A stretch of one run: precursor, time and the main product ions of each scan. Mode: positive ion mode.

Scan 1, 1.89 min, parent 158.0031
55.9350 16.4; 56.9654 8.0; 97.0078 34.9; 106.9921 38.3; 125.0027 100.0
125.9612 6.1; 128.9510 23.2; 135.9456 12.1; 146.9613 18.6; 153.9555 8.3

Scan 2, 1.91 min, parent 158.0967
55.9349 12.1; 97.0078 20.0; 106.9921 19.3; 125.0027 50.0; 125.9613 4.9
128.9509 17.1; 135.9456 9.5; 146.9617 13.4; 153.9562 5.9; 158.0968 100.0

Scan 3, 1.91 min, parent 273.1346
84.9601 6.8; 124.0871 100.0; 158.9278 5.6; 168.0659 26.3; 176.9375 2.5
204.9338 7.8; 232.9287 25.9; 250.9390 17.2; 273.1345 43.8

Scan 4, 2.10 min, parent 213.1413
88.0756 1.5; 129.0479 19.2; 131.0272 5.0; 145.0428 30.7; 147.0219 2.6
179.0999 6.3; 195.1312 18.7; 196.1330 1.2; 197.1105 9.1; 213.1419 100.0

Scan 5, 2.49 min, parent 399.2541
125.0211 45.8; 143.0136 33.3; 157.0293 14.6; 199.0747 11.7; 283.1699 10.2
296.2943 100.0; 311.2007 18.4; 380.3167 42.2; 381.3149 21.1; 399.2527 23.6

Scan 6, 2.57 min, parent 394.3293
57.0704 0.7; 67.0545 1.5; 69.0702 0.5; 81.0701 1.6; 95.0159 1.4
95.0854 1.8; 109.1015 1.0; 184.0738 0.6; 394.3297 100.0

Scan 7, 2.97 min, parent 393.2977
52.0212 5.5; 63.0910 5.2; 89.0597 12.4; 151.0972 8.5; 301.9040 7.0
338.1163 7.2; 393.2990 100.0

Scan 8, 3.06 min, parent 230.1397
118.9494 42.0; 119.9573 25.2; 120.9651 32.9; 121.9728 88.6; 136.9601 20.2
148.0873 31.8; 165.9625 100.0; 184.8897 42.5; 188.9785 16.8; 230.1402 98.3

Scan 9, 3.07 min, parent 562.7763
87.8720 4.5; 90.9767 100.0; 158.9642 67.1; 226.9520 19.1; 272.0643 4.3
313.0706 6.0; 321.0704 5.8

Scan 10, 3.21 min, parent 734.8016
90.9768 40.3; 136.9366 4.0; 158.9644 55.5; 226.9517 100.0; 331.3713 4.0
362.9328 4.6; 716.7366 5.4

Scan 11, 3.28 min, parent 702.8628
73.0248 3.2; 90.9766 60.9; 91.0578 5.5; 131.8963 3.7; 158.9643 56.5
226.9514 100.0; 362.9260 18.7; 440.9724 4.1; 692.5541 4.9

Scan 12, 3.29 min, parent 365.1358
53.0429 2.1; 62.9821 20.2; 89.0599 2.6; 90.9767 24.6; 129.9876 100.0
158.9642 11.3; 166.9814 2.5; 197.9749 2.2; 359.8368 2.4; 365.1357 58.8

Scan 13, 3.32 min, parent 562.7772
90.9767 100.0; 157.9253 3.8; 158.9648 39.5; 176.0954 4.2; 226.9520 21.7
502.6830 4.4

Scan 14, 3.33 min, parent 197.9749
62.9822 100.0; 90.9763 4.8; 91.0542 6.5; 129.9877 91.9; 158.1540 3.9

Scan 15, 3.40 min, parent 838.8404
90.9770 42.7; 94.0919 6.4; 96.0064 6.0; 158.9644 61.6; 226.9520 100.0
362.9271 10.8; 505.1542 8.8; 535.7194 7.4; 657.0201 8.0; 753.6854 7.6

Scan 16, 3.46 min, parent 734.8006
90.9767 56.7; 158.9641 60.2; 177.0604 3.9; 226.9516 100.0; 294.9349 4.9
362.9263 9.5

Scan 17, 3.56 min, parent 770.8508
90.9767 53.7; 158.9642 71.9; 226.9516 100.0; 275.0898 3.4; 292.2004 3.5
358.2767 3.4; 362.9274 17.5; 383.7713 4.3; 430.9161 6.2; 486.8994 3.6

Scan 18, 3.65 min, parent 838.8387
87.8615 3.9; 89.9284 3.9; 90.9768 44.1; 158.9644 55.5; 224.2161 4.6
226.9517 100.0; 289.7921 4.9; 362.9283 9.9; 430.9146 5.9

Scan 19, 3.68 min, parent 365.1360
62.9822 22.1; 90.9767 45.7; 92.9807 6.8; 113.9245 3.9; 129.9877 100.0
158.9644 7.9; 160.9690 4.9; 161.0188 5.9; 172.9792 4.0; 365.1360 44.2

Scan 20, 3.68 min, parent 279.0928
54.0093 2.1; 71.9304 3.1; 92.8728 2.4; 124.9335 2.7; 130.0953 2.5
199.1396 2.6; 219.0570 26.4; 219.8242 3.0; 268.1566 2.6; 279.0930 100.0

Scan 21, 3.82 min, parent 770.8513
90.9767 40.4; 129.9880 3.3; 158.9643 54.0; 226.9517 100.0; 247.8017 3.2
362.9282 13.0; 521.1880 3.8; 535.3492 3.3; 753.1276 3.6

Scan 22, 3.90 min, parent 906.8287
79.0258 8.0; 90.9767 35.6; 158.9639 27.1; 226.9517 100.0; 294.9392 9.7
355.0557 8.1; 355.8955 7.5; 362.9261 8.5; 407.4797 8.0; 430.9091 8.2

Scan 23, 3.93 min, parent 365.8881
62.9822 28.0; 89.0598 2.8; 90.9768 21.2; 118.1067 3.5; 129.9877 100.0
158.9637 4.7; 209.2465 2.6; 232.2130 2.8; 315.0796 2.9

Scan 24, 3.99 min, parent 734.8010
90.9767 51.5; 158.9644 65.8; 226.9514 100.0; 242.7818 4.3; 272.2898 4.2
283.1201 4.4; 362.9252 6.6; 491.8305 4.2; 560.5975 5.0; 583.2246 5.0

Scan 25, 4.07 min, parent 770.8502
90.9767 45.8; 102.0138 3.2; 140.1604 3.4; 140.8605 3.9; 158.9643 62.5
172.9879 3.2; 212.7787 3.1; 226.9518 100.0; 282.2458 3.5; 362.9263 16.1

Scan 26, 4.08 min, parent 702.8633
90.9767 51.6; 91.0574 2.7; 158.9643 53.9; 190.9855 2.2; 226.9517 100.0
355.0718 3.4; 362.9294 15.2; 508.0435 2.6; 516.0719 2.4; 690.3825 2.4

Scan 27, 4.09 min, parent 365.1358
62.9822 18.3; 90.9766 29.6; 129.9878 100.0; 158.9644 5.4; 161.0181 3.8
218.8617 3.3; 292.9964 3.4; 365.1371 38.5

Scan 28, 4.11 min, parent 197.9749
62.9822 100.0; 90.9766 4.1; 129.9877 77.1; 141.0549 3.0; 160.0501 3.2
181.0656 3.6; 182.8092 2.9

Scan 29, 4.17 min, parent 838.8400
90.9767 27.3; 99.1087 4.3; 155.9888 4.3; 158.9644 58.9; 217.8445 4.9
226.9519 100.0; 362.9274 27.4; 456.0726 4.5; 698.9711 4.9; 799.0908 5.3

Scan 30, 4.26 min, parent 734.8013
54.0760 3.2; 90.9767 49.5; 158.9643 63.8; 183.1964 4.1; 226.9516 100.0
226.9901 4.0; 244.1614 4.0; 362.9292 8.3

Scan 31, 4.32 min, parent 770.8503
90.9768 44.0; 158.9642 51.8; 226.9519 100.0; 362.9264 16.7

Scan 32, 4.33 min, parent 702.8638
90.9767 56.7; 158.9643 62.8; 226.9288 3.3; 226.9517 100.0; 294.9360 2.2
362.9270 15.0; 430.9145 3.2

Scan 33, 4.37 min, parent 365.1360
62.9822 27.4; 82.8748 3.7; 90.9767 52.4; 92.9810 8.2; 129.9877 100.0
154.9391 3.6; 158.9640 21.2; 160.9683 4.5; 197.9739 5.7; 365.1352 36.7

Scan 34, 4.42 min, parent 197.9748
62.9822 100.0; 90.9767 11.4; 129.9877 79.3

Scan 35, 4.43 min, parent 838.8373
82.9775 3.6; 90.9768 37.0; 158.9642 46.3; 200.2008 3.7; 226.9516 100.0
319.1887 3.8; 362.9269 15.2; 430.9160 4.9; 511.9720 3.9; 652.2533 4.1

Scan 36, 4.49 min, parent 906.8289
90.9768 37.7; 158.9645 60.5; 226.9516 100.0; 246.0141 6.0; 362.9277 10.3
383.6588 6.1; 443.3484 5.9

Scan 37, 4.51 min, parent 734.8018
90.9765 46.0; 158.9643 48.6; 210.1340 3.5; 226.9520 100.0; 238.0397 3.7
306.8527 3.9; 348.6696 3.6; 349.8541 3.6; 362.9255 4.1; 513.9020 3.6

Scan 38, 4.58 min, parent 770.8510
90.9767 48.2; 158.9642 55.8; 226.9517 100.0; 294.9397 3.0; 362.9269 11.7
364.8623 2.1; 430.9122 2.9

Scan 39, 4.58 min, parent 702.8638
90.9767 51.4; 158.9642 60.6; 226.9516 100.0; 294.9379 5.3; 362.9269 16.8

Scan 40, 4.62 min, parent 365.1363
62.9822 24.3; 90.9768 54.2; 92.9811 10.5; 119.9300 4.1; 129.9877 100.0
158.9638 18.4; 197.9748 5.4; 246.0666 5.4; 325.8571 4.4; 365.1373 56.4

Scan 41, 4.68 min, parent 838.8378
90.9766 46.0; 158.9639 44.9; 226.9516 100.0; 228.0875 3.1; 362.9278 16.3
402.1790 2.9; 411.3254 4.0; 430.9131 6.4; 645.3125 3.2; 713.4103 3.2

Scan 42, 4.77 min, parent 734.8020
90.9767 57.6; 127.9312 3.7; 158.9642 63.6; 226.9518 100.0; 308.1407 4.4
362.9290 5.5; 484.1622 5.0

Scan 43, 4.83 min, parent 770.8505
90.9767 53.0; 158.9642 55.2; 226.9517 100.0; 362.9276 16.5; 430.9152 2.8

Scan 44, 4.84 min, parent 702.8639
90.9767 55.2; 158.9642 65.0; 226.9517 100.0; 362.9267 13.8

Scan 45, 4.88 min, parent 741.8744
90.9767 70.0; 129.9873 85.3; 158.9635 49.7; 197.9752 26.4; 226.9518 70.0
265.9619 100.0; 397.8778 6.6; 401.9364 8.1; 406.3301 6.8; 436.8395 6.7

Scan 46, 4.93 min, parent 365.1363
62.9822 28.5; 90.9768 87.6; 92.9812 9.7; 115.9486 5.8; 129.9877 100.0
158.9641 20.6; 160.9682 10.3; 236.2881 6.8; 365.1366 56.3

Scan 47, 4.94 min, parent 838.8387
56.0839 2.7; 90.9767 53.0; 158.9643 52.3; 226.9517 100.0; 250.2429 2.9
294.9380 4.2; 362.9270 13.9; 430.9156 4.3; 717.5099 3.2; 745.4661 3.0

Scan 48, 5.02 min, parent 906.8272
90.9766 34.5; 104.0177 3.1; 158.9643 51.4; 226.9516 100.0; 362.9256 13.0
430.9131 8.2

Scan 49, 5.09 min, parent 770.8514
90.9768 51.6; 158.9642 61.9; 226.9518 100.0; 246.9402 2.0; 271.7078 2.1
336.2085 2.0; 362.9264 14.3; 430.9120 3.1

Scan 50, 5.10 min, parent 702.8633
90.9767 53.0; 158.9643 57.6; 226.9518 100.0; 227.9549 2.3; 294.9384 6.1
362.9274 14.3

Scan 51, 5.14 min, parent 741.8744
54.0491 4.4; 90.9768 57.1; 129.9877 100.0; 158.9643 53.0; 197.9746 10.0
226.9310 8.9; 226.9513 69.5; 265.9624 93.4

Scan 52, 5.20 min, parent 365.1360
62.9822 29.5; 90.9766 78.2; 92.9810 7.3; 129.9876 100.0; 158.9644 29.3
160.9679 9.6; 324.8095 6.3; 365.1367 39.9

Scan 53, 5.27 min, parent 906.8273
56.9643 2.3; 90.9767 31.7; 138.8492 4.0; 158.9643 46.3; 226.9297 3.9
226.9518 100.0; 356.7388 3.0; 362.9277 13.6; 430.9110 4.5; 770.6078 4.3

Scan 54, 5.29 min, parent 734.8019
54.0816 4.5; 90.9767 49.6; 158.9640 47.3; 169.8478 4.6; 226.9516 100.0
320.6914 5.2; 362.9261 7.0; 418.9424 5.0; 437.9674 4.5

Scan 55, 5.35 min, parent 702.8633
90.9767 60.2; 158.9642 67.1; 226.9517 100.0; 294.9375 4.7; 362.9269 14.0

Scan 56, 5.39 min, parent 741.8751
62.9822 7.3; 78.0472 5.3; 90.9767 44.1; 112.0863 5.4; 129.9876 88.0
158.9642 51.3; 197.9750 22.6; 226.9515 69.7; 243.8834 6.0; 265.9623 100.0

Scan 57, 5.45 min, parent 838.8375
90.9766 40.4; 158.9640 49.6; 226.9517 100.0; 362.9256 14.7; 430.9138 7.1
732.9500 2.1

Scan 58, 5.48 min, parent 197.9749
62.9821 100.0; 90.9767 6.9; 129.9876 97.5; 155.8159 4.6

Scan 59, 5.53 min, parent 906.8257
90.9766 39.4; 139.9684 2.6; 156.8301 2.7; 158.9641 47.6; 226.9518 100.0
309.7881 2.7; 362.9260 12.5; 416.9247 3.3; 452.2144 3.0; 835.3488 3.8

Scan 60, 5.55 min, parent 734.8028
90.9767 63.7; 111.0093 4.0; 156.0963 4.7; 158.9644 67.1; 226.9518 100.0
362.9273 4.7

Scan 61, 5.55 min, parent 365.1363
62.9822 29.2; 90.9766 70.3; 92.9809 13.3; 129.9877 100.0; 135.0606 6.8
158.9643 36.6; 160.9687 13.9; 161.0183 8.5; 314.2368 6.3; 365.1372 58.0

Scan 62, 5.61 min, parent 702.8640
90.9767 53.3; 158.9643 54.6; 226.9517 100.0; 294.9384 5.7; 362.9269 16.2

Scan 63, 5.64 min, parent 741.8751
90.9768 37.5; 129.9877 100.0; 158.9647 50.7; 197.9746 12.1; 226.9522 63.5
265.9615 68.8; 268.2737 6.0; 294.7126 6.3; 510.2772 7.5; 510.3688 6.6

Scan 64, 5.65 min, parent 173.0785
61.0171 2.1; 86.0966 14.9; 90.9767 5.8; 113.0355 2.3; 130.0611 28.7
136.0277 2.5; 166.9601 2.5; 173.0784 100.0

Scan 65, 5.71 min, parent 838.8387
90.9766 33.3; 158.9642 55.4; 226.9517 100.0; 362.9272 16.1; 430.9124 13.6

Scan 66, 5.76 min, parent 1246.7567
81.0013 5.6; 90.9767 36.4; 158.9640 41.7; 217.1006 5.6; 226.9517 100.0
362.9261 23.8; 370.3555 7.0; 383.3900 5.7; 699.1209 6.2; 1070.0066 6.3

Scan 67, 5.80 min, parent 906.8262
90.9767 48.2; 158.9642 59.6; 226.9517 100.0; 227.9554 2.4; 294.9381 3.1
362.9266 15.4; 430.9140 12.0

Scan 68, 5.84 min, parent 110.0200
69.0450 4.4; 72.9374 3.0; 77.9989 7.1; 86.0065 4.0; 87.0042 100.0
88.0042 5.4; 90.9478 2.5; 93.0448 3.0; 96.0093 11.8; 97.0096 4.0

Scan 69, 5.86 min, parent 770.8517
90.9767 54.6; 158.9642 55.4; 226.9517 100.0; 294.9394 5.1; 362.9268 15.4
430.9140 4.4

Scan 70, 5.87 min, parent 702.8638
86.0966 2.2; 90.9767 55.2; 158.9642 62.1; 184.0735 18.9; 226.9517 100.0
294.9360 4.3; 362.9267 13.0; 430.9166 2.1

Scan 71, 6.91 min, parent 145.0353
56.9653 2.9; 62.9295 4.0; 84.9599 100.0; 97.0076 3.4; 99.0441 6.3
102.9703 26.7; 103.9556 2.7; 120.9810 12.3; 121.9663 26.4; 122.0193 41.6

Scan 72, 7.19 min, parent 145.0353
56.9653 2.4; 62.9295 2.5; 84.9598 100.0; 85.9632 2.2; 97.0076 3.4
99.0441 5.9; 102.9703 24.9; 120.9810 12.0; 121.9662 17.5; 122.0193 48.9

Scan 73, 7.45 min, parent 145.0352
56.9653 2.7; 84.9599 100.0; 85.9633 2.1; 97.0078 4.2; 98.0603 2.5
99.0441 7.2; 102.9703 26.4; 120.9809 12.6; 121.9662 14.0; 122.0193 52.1

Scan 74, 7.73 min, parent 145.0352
56.9653 2.7; 84.9598 100.0; 85.9634 2.6; 97.0077 3.7; 98.0962 2.1
99.0441 6.9; 102.9703 24.9; 120.9809 12.6; 121.9662 10.9; 122.0193 52.8

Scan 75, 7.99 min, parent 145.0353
56.9654 3.0; 71.0495 2.2; 84.9599 100.0; 85.9634 2.5; 97.0077 3.0
99.0442 7.2; 102.9704 25.1; 120.9809 11.4; 121.9663 10.1; 122.0193 53.4

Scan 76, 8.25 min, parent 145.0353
56.9652 2.3; 71.0494 2.1; 84.9599 100.0; 85.9632 2.9; 97.0078 3.8
99.0442 7.3; 102.9704 24.8; 120.9809 11.9; 121.9663 10.0; 122.0194 58.0

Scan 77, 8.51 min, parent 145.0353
56.9653 3.5; 84.9599 100.0; 85.9632 2.7; 97.0077 3.9; 99.0442 7.7
102.9704 23.7; 120.9810 12.5; 121.9663 7.2; 122.0194 57.6
